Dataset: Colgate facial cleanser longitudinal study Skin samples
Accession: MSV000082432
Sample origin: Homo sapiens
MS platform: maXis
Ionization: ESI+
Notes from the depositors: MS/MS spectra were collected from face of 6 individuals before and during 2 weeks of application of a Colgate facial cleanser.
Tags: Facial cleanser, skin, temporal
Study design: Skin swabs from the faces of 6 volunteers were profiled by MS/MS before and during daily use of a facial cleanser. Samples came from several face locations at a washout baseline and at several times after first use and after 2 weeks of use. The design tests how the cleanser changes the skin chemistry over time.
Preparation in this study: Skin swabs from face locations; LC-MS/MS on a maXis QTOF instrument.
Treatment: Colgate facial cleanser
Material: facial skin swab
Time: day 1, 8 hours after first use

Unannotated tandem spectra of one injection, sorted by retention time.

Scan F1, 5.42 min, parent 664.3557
664.3503/274 662.4036/190 585.3818/137 353.0772/999 351.2102/325 351.1835/152 349.2453/162 337.1065/235 307.2389/107 273.1434/111 257.2005/123 251.1449/166 237.9940/131 227.1632/143 227.0086/131 225.1762/180 225.0138/150 186.1973/176 128.0444/170 107.0875/156 95.0840/131 91.0547/172

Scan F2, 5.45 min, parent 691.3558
691.3563/597 507.0237/210 415.1613/241 397.1549/974 379.1741/277 379.1424/707 377.2285/307 375.2102/366 337.0987/471 317.1961/274 313.0605/269 299.1948/287 273.2372/709 273.1707/289 227.1269/213 227.0087/213 226.0048/228 225.0038/909 177.1099/228 153.0890/236 149.0587/999 145.0476/307

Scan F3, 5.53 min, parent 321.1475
321.1469/999 319.2236/208 305.1833/91 303.2278/110 278.1826/63 277.1788/86 275.1394/63 263.1634/114 254.1487/57 245.1563/103 241.0847/64 223.1118/83 205.1385/28 177.0848/16 161.1326/59 159.1179/64 151.0933/92

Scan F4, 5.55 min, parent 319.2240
319.2227/999 317.2174/102 317.1722/68 314.2318/85 301.2227/62 296.1883/162 295.1874/136 277.1872/165 276.7411/85 272.2132/74 259.2157/77 249.0706/79 205.1213/70 186.0857/80 171.1375/68 160.0870/102 159.1092/74 151.0963/210 147.1152/62 123.1171/93 109.1035/125 97.1031/96

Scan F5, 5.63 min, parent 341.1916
341.1926/999 339.1164/31 324.3153/29 321.2356/25 286.2268/33 279.2070/27 277.2097/27 276.2470/39 257.0909/21 245.2233/26 240.2308/100 233.1895/21 211.1557/42 201.0908/35 163.0740/221 129.0196/24 105.0282/45

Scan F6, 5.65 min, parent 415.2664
415.2660/999 413.1993/6 397.2081/13 392.2009/9 379.2997/8 358.2374/18 358.1631/13 355.1464/9 315.1846/15 297.2164/12 255.2264/11 255.2089/11 244.1256/12 215.1797/11 211.1354/11 204.0177/12 200.1731/26 199.1653/10 183.0963/11 137.1020/15 134.0705/21 103.0664/15

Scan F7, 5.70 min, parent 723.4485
723.4511/999 721.4717/13 721.0312/14 720.9919/13 719.4953/13 706.3669/14 551.3022/13 477.2816/10 460.9718/10 392.2390/10 371.2712/18 367.2156/10 345.2368/11 321.1679/11 288.9701/10 281.1388/10 259.1016/13 254.1852/10 225.1333/10 221.1501/11 200.1708/10 145.0936/15

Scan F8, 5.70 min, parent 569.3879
569.3895/274 567.3192/91 567.2590/91 467.2188/84 375.2713/118 367.2154/84 355.1807/90 353.1765/77 305.2050/77 299.1610/103 279.1737/77 277.0964/83 261.2243/75 232.1343/144 201.0961/122 200.1679/76 199.1685/999 184.0754/405 177.1108/82 148.0831/93 133.0830/139 89.0585/198

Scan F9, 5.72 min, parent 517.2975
517.2941/999 515.3622/77 497.2236/31 459.3013/73 406.2347/41 401.2068/33 365.3100/35 347.2248/32 345.1407/37 283.2845/38 273.1962/35 270.1616/30 267.1651/75 261.2196/32 239.2267/47 239.0823/76 209.1518/31 200.1647/31 184.0724/36 165.0915/57 157.0994/37 125.0988/33

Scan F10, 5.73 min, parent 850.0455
850.0416/379 846.5449/70 810.0049/57 809.0094/113 807.9979/999 675.9821/72 655.9583/70 563.9656/48 543.9550/101 518.2445/54 517.2400/55 474.2828/50 462.9769/50 431.9522/57 359.9478/57 355.1488/60 323.1746/76 282.2866/53 234.9603/55 199.1673/57 177.1632/47 173.0938/64

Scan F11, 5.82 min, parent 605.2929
605.2972/999 603.3891/76 569.3496/47 526.4039/159 525.4003/469 507.4012/45 481.3167/66 393.3185/51 371.2268/82 287.2610/125 254.0887/58 253.1447/51 250.1497/53 243.2289/47 241.0672/54 233.1285/45 213.1097/46 199.2085/51 173.1333/51 169.1004/47 156.1860/44 133.0849/103

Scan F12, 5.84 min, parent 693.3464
693.3489/999 691.4927/67 691.3788/67 691.3193/95 614.4577/104 613.4478/517 573.4042/192 531.3472/78 419.3270/64 399.1814/301 359.1866/194 351.2159/64 338.1186/75 337.1111/148 297.2350/112 294.0927/94 273.1411/73 236.1213/73 235.0964/65 174.1825/66 148.9869/99 134.0897/90

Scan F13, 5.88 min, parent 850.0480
850.0444/391 810.0021/35 809.0038/205 808.0024/999 768.4998/59 767.5165/193 675.9800/157 655.9763/39 583.9702/28 563.9598/61 543.9683/70 523.9549/42 482.9764/26 471.9763/36 453.1625/32 451.9576/46 431.9554/33 299.9319/57 261.9600/26 250.9089/40 232.9182/29 175.9888/38

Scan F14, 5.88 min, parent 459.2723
444.2973/50 436.1729/42 424.2874/60 403.2970/50 369.1562/93 364.3167/127 363.3085/94 361.2839/49 339.2173/44 320.2883/159 319.2828/999 313.2417/46 313.2161/63 302.1720/51 265.1577/45 225.0721/48 212.0603/70 191.1543/53 183.1220/50 169.0832/44 167.1058/44 151.0972/147

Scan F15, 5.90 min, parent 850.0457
850.0477/478 809.0084/155 808.0062/999 769.5125/43 768.5185/95 767.5138/172 743.4692/31 695.9917/44 675.9907/136 583.9885/43 563.9757/70 543.9536/75 523.9542/68 431.9420/55 411.9526/36 385.2875/46 359.9352/48 334.9955/31 319.9312/50 276.9767/32 246.9210/31 175.9890/32

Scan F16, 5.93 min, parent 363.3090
363.3062/999 361.2635/145 361.1367/171 347.2121/137 346.7252/88 345.2634/135 343.3062/140 343.2632/194 305.2405/106 282.2885/60 257.2353/150 211.1401/93 207.1331/129 207.0566/106 197.1203/83 196.1266/417 195.1235/531 189.1212/140 177.1106/191 169.1928/140 133.0868/344 89.0544/212

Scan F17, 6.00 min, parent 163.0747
163.0735/999 106.0337/137 105.0309/358

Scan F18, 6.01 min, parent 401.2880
401.2850/204 399.3548/80 381.2906/108 365.2870/145 326.1441/80 319.1845/94 297.2951/355 297.2065/110 296.2915/999 282.2156/84 253.1475/82 217.1933/141 213.1828/122 208.2137/128 195.1357/128 180.1055/120 180.0742/108 165.1248/124 139.1087/106 119.0897/100 93.0695/128 83.0473/84

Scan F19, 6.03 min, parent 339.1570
339.1578/678 337.2419/162 337.2226/150 337.0984/999 321.2387/418 309.1962/103 301.2098/165 295.1837/172 293.2090/200 285.2332/240 262.2366/256 249.1774/165 229.1997/187 229.1220/197 169.0836/165 157.0878/219 155.0569/237 149.0879/234 142.9394/484 126.0959/237 125.0966/140 123.1111/194

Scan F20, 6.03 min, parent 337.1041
337.1036/999 335.2210/167 321.1828/98 293.2300/91 289.2280/102 286.1743/95 277.1864/84 256.2578/123 238.1790/77 225.0998/126 215.0361/63 142.9419/118 113.0534/128 107.0489/186

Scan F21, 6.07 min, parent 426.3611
426.3576/769 424.3413/997 424.2277/162 407.3436/127 391.3256/142 391.2454/169 379.1935/171 368.1760/137 323.3133/392 322.3101/999 309.8004/132 309.2988/230 308.2948/186 308.2650/473 307.2614/779 273.2643/127 271.1667/189 269.1385/145 168.0994/135 155.0909/159 119.0895/181 99.0464/174

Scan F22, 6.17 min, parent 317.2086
317.2064/999 301.2328/59 298.3170/41 293.2863/42 281.2554/53 257.1664/69 234.1842/22 233.1040/62 221.7910/24 183.1726/77 177.0893/49 150.0544/50 149.0596/157

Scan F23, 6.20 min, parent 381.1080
381.1073/999 379.2745/230 379.1736/178 359.2283/49 357.1854/57 355.1221/186 333.1692/226 291.1719/178 287.1538/202 277.0951/133 249.1790/174 239.0548/214 200.1649/206 193.0421/101 187.1355/243 99.0433/178 95.0852/194

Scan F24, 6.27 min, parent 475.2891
475.2918/366 473.3517/261 472.7572/59 464.8027/41 457.3478/53 426.0791/43 373.2357/43 312.2575/46 271.1547/57 265.1668/50 259.1114/46 252.1983/42 229.2081/36 228.2070/239 227.2017/999 202.9197/53 183.1709/50 177.1098/59 145.0980/41 135.0993/53 133.0846/157 95.0862/41

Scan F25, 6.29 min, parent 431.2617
431.2562/289 429.2920/206 428.2787/65 416.1797/57 379.1765/61 371.2261/85 327.1819/59 310.3162/105 301.2814/63 255.2456/61 239.1268/57 228.2044/191 227.2003/999 189.1178/80 183.1741/113 177.1093/73 175.0973/71 172.1014/75 127.1168/67 126.0190/60 89.0579/82 87.0416/64

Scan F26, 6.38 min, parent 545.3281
545.3304/999 487.3225/80 477.9673/26 465.3812/32 431.2201/20 378.3231/21 365.2883/19 365.1548/33 363.1644/78 345.1524/20 323.2761/20 309.2785/18 300.2596/24 235.1726/20 221.1210/34 184.0710/26 173.1320/55 163.0744/72 155.1744/25 151.0945/20 135.1156/17 83.0108/18

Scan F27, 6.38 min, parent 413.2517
413.2511/682 395.3175/104 334.3019/259 333.2994/999 313.2678/62 309.2823/95 297.2577/85 289.2731/79 277.2059/76 251.2267/67 231.1818/62 231.0562/74 226.2175/75 199.0040/89 198.1523/84 166.0963/75 151.0970/240 133.0863/189 132.1012/84 99.0036/69 97.0651/91 89.0623/74

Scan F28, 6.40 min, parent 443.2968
443.2932/999 441.2691/45 440.1667/173 422.1699/50 418.1802/82 417.1501/48 402.3282/64 381.1257/51 359.2904/48 342.2119/58 300.1898/45 241.1411/107 237.1488/59 229.9394/67 229.1980/67 213.1642/54 177.1638/69 135.1128/97 127.1463/50 121.1003/78 104.0694/56 99.0783/54

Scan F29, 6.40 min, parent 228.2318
228.2293/999 191.1847/103 171.0962/84 168.1520/115 167.1788/102 153.0887/87 127.1051/95 107.0870/108

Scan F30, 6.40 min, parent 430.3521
430.3527/240 428.3720/945 326.3329/26 325.3250/103 324.3268/47 311.2869/64 310.3164/53 310.2803/356 309.2777/999

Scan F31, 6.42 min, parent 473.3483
473.3511/999 471.3898/102 471.2923/170 471.2605/187 415.0379/113 413.2815/137 411.1537/220 394.3483/152 378.3347/139 377.3273/209 359.2285/102 349.2101/105 331.1945/344 330.2066/109 313.1866/131 310.3002/120 201.1622/231 195.1184/209 174.1153/144 137.1344/154 118.0886/113 113.0626/96

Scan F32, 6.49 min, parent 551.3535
551.3538/999 549.3350/143 549.2845/59 548.4020/68 491.3017/75 378.3408/61 345.2474/61 337.1053/103 327.3063/59 325.2703/59 287.1460/56 281.1021/63 275.2012/58 261.1440/62 239.1255/62 235.1288/84 227.1917/89 221.1400/58 193.0808/57 188.1221/71 133.0826/114 120.0799/78

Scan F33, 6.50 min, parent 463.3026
463.3008/999 461.2869/41 444.2837/56 439.2073/41 405.2797/40 399.1797/47 389.0650/50 385.3093/56 377.1933/51 373.2367/48 369.1675/38 290.1621/43 284.1781/52 274.2253/45 255.2055/118 227.1343/44 199.1452/53 195.1172/57 177.1201/50 175.0946/66 125.1362/59 97.0610/48

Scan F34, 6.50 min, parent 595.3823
595.3845/999 593.4056/129 593.3611/223 571.4167/94 545.3083/107 525.2477/155 516.3596/122 495.3294/96 426.2641/103 425.3575/160 397.2646/107 380.2090/103 377.2236/109 299.1618/149 281.2365/98 276.1538/114 219.0968/147 194.1607/92 181.1265/94 152.1137/131 133.0849/94 111.1136/197

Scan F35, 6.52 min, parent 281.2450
281.2420/999 279.2380/237 265.2471/270 264.2407/554 263.2363/440 262.2244/166 262.1504/275 261.2221/232 257.9602/170 247.2418/156 245.2222/563 233.1907/317 183.1722/227 167.1770/194 163.1457/232 159.1150/208 153.0870/308 149.1339/227 137.0941/360 123.0818/303 97.0989/256 95.0844/208

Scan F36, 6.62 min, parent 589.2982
589.2991/999 587.4179/71 534.3475/30 510.3367/28 509.4007/145 470.3706/33 469.3560/63 445.2831/32 403.2283/38 397.3054/31 377.2328/38 345.2177/32 335.0744/58 333.1621/28 331.1560/33 322.9945/35 297.1759/28 292.1705/47 283.1162/66 278.0529/32 254.2360/31 191.1012/40

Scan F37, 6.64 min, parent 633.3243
633.3257/999 631.4244/208 631.3771/148 631.3369/118 597.3295/110 553.4245/131 451.2710/150 427.2310/133 423.1042/138 397.2345/155 365.1383/159 363.1118/146 353.1117/107 275.1217/114 253.1604/142 220.1366/116 191.1756/133 183.0999/140 177.1136/155 143.1081/176 133.0800/187 123.0489/157

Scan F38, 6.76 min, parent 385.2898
383.3025/128 383.2079/297 368.3853/149 366.2461/517 356.2919/347 325.2054/269 324.3264/999 323.2495/198 303.2078/120 283.2578/347 257.0869/248 250.1812/283 219.1408/312 177.1577/347 159.0921/305 148.9908/460 133.0976/297 116.0719/262

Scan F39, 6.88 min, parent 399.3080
399.3101/999 397.2012/275 353.2102/63 339.2997/48 313.2130/53 309.2809/49 299.2646/72 299.1659/79 296.2885/142 255.2331/75 231.2061/66 198.1922/48 175.1219/48 166.0966/53 159.1201/64 145.0862/81 141.0530/77 137.0941/71 119.0164/79 107.0724/82 101.0718/75 97.0680/74

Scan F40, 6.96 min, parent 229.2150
229.2136/999 227.1996/67 140.1188/61 138.0908/97 125.1000/70 117.0939/143 111.0783/115

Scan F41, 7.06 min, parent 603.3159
603.3126/999 524.4180/9 523.4201/70 523.3638/19 500.3551/13 499.3589/15 491.2470/7 485.3750/8 484.3642/18 483.3648/37 479.3321/8 437.2257/9 327.2065/20 310.9882/8 309.2741/7 240.0894/7 239.1420/9 237.0745/8 231.2094/9 197.2273/12 195.0588/7 89.0630/9

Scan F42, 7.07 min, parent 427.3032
427.3015/999 425.0799/25 410.4372/40 393.4181/22 381.1260/24 370.2727/26 369.3024/49 324.3322/59 311.2973/57 310.2649/26 293.2013/21 281.2423/29 279.1834/23 246.0189/25 223.0209/35 186.1325/32 174.9968/36 173.1375/22 167.0743/31 123.0763/19 113.0719/40 85.0299/34

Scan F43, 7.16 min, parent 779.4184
779.4148/999 777.4861/145 736.0493/30 700.5355/29 699.5240/79 693.9905/40 681.3383/29 679.4842/44 659.4714/99 452.2043/29 441.2250/79 414.1567/30 389.2455/36 385.3996/33 373.2777/31 322.2459/36 265.0155/33 242.2777/28 225.9301/29 184.0706/29 122.1036/33 89.0587/36

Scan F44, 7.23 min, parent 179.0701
179.0719/512 162.0630/191 161.0617/999 134.0607/85 133.0620/47

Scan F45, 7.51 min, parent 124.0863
124.0864/999 83.0594/106

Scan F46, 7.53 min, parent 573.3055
573.3027/999 571.3997/27 571.3475/50 570.4623/25 570.3928/20 495.4087/23 494.4117/89 493.4095/350 493.3509/27 405.3494/23 299.2966/22 284.1775/20 283.1788/113 271.2529/22 265.1736/22 265.1054/39 229.1321/26 195.1183/20 185.1308/21 156.0759/29 133.0837/27 115.0734/19

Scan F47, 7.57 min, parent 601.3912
601.3891/999 599.4798/10 598.4744/13 582.4282/9 581.4775/16 544.3937/26 543.3820/62 515.2862/10 447.2850/10 427.3476/10 417.2603/8 363.1594/73 360.2605/11 327.1389/9 319.1173/13 311.2659/9 301.1219/9 291.1610/12 285.2781/10 255.1938/9 189.1187/8 175.1395/13

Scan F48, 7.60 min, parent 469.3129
469.3148/999 467.3301/57 451.4025/19 421.3121/16 412.3560/22 399.3409/20 325.3187/19 325.2756/42 314.2730/18 313.2707/33 310.3207/19 283.2596/15 247.2146/18 231.0945/20 229.1987/28 213.1373/27 175.1419/24 119.0776/26 115.8984/19 114.0612/20 99.0434/27 96.0886/17

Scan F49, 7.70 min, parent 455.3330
455.3326/999 453.8304/20 453.3416/18 448.8732/15 439.3713/25 439.3153/12 415.2548/49 397.3234/16 339.3310/8 326.2679/18 325.2744/24 313.3098/14 271.1546/28 187.0952/27 165.1256/29 163.1519/33 163.1104/24 154.1078/35 153.1167/36 127.0713/27 111.0437/13 109.1020/35

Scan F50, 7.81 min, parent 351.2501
351.2496/999 349.2711/180 349.2010/25 335.2978/12 332.3378/11 279.2339/15 237.1096/18 179.1470/22

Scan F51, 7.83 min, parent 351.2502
351.2480/580 349.2697/999 349.1880/168 336.2956/74 335.3290/55 317.2935/70 309.3326/61 299.2626/44 293.2844/94 291.1896/60 283.1922/60 265.1117/89 241.0853/90 199.1699/71 171.1354/76 167.1200/91 109.0968/64

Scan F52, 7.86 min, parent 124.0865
124.0860/999 124.0376/119 124.0078/19 123.9368/40

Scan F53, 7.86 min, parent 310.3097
310.3140/999 294.2833/37 293.2860/134 289.2722/56 273.0260/43 271.2623/405 253.2604/51 247.2433/42 205.1962/40 184.1701/43 155.1389/39 155.1066/35 151.1134/51 139.1072/35 136.1162/38 135.1209/51 125.1378/37 121.1049/35 111.1210/74 100.0762/50 97.1013/54 95.0837/121

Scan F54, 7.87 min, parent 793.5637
793.5621/999 791.5491/27 791.4686/6 790.5983/19 790.5166/8 773.5521/7 704.4632/5 692.4362/5 689.5125/6 647.4720/6 545.4478/7 481.3451/7 464.3119/6 421.2887/10 381.2431/6 353.1562/5 329.1718/5 325.2762/6 309.1572/6 184.0751/12 165.0854/5

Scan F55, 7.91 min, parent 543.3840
543.3854/999 541.3707/288 525.4172/84 453.2310/68 443.3056/98 397.2695/62 397.1944/78 377.2020/89 333.2403/70 313.0613/74 312.2947/58 312.2556/59 305.1163/82 283.1577/61 239.1671/59 234.1572/85 233.1598/92 217.1617/77 198.1333/68 161.1300/62 137.0990/72 103.0377/70

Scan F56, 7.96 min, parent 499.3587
499.3591/999 497.3511/337 480.4476/116 479.3335/58 465.4044/58 439.3573/87 439.3223/81 420.3775/72 419.3707/210 399.2694/132 381.2815/281 313.3057/63 253.2502/82 243.2138/73 242.2010/84 238.0831/86 225.1221/73 221.2300/73 211.1387/105 163.1111/64 147.0808/58 99.0435/74

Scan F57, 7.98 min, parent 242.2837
242.2861/999 240.1167/28 215.1995/81 165.0682/62 81.0714/60

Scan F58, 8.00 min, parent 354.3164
354.3161/603 352.2535/139 352.2088/156 352.1544/184 335.2952/128 332.3071/503 331.3048/999 313.2958/142 295.1832/156 292.1937/163 291.2621/284 289.2486/125 279.0913/121 263.2338/149 249.2621/173 230.1372/139 196.1748/104 191.0357/246 183.0424/205 147.0800/236 129.0716/94 77.0025/108

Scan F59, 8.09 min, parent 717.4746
717.4726/999 715.4756/26 673.4444/45 670.4465/26 660.4720/28 659.4704/56 609.3349/27 541.3912/27 476.3418/24 467.2971/22 425.3734/25 407.1950/32 341.3311/25 320.2238/23 320.1352/23 303.1317/21 275.0964/21 263.2362/27 251.1197/20 223.1535/25 125.1011/21 117.0936/32

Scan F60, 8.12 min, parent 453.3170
453.3143/999 451.3501/53 451.3166/53 438.4378/34 437.3370/47 433.3588/76 393.3328/36 314.2120/42 311.2933/56 277.2414/49 265.1556/54 252.2385/34 251.1851/40 233.1162/49 201.1609/46 198.1127/55 191.1800/54 181.1180/43 179.1833/45 169.0964/50 151.1137/39 115.0766/37

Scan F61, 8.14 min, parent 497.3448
497.3445/999 495.3631/158 494.3549/49 480.3413/54 477.3991/73 337.1062/51 327.2802/59 325.2680/90 297.0602/74 283.2017/77 275.1044/62 270.2541/77 267.2273/76 263.2416/88 233.1459/85 226.2119/62 225.1173/83 197.1529/82 164.1446/63 153.0924/58 113.1282/73 81.0672/67

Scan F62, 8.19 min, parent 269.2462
237.2212/999 223.2080/523 220.2120/389 219.2050/357 212.1165/539 205.1976/706 195.1001/309 182.2069/95 182.1582/262 137.1268/293 124.1178/246 95.0836/412 85.0993/571

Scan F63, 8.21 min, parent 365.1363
365.1317/999 325.3365/69 311.2216/51 309.1643/78 308.2630/39 263.2307/62 235.1333/83 217.1983/70 181.1949/61
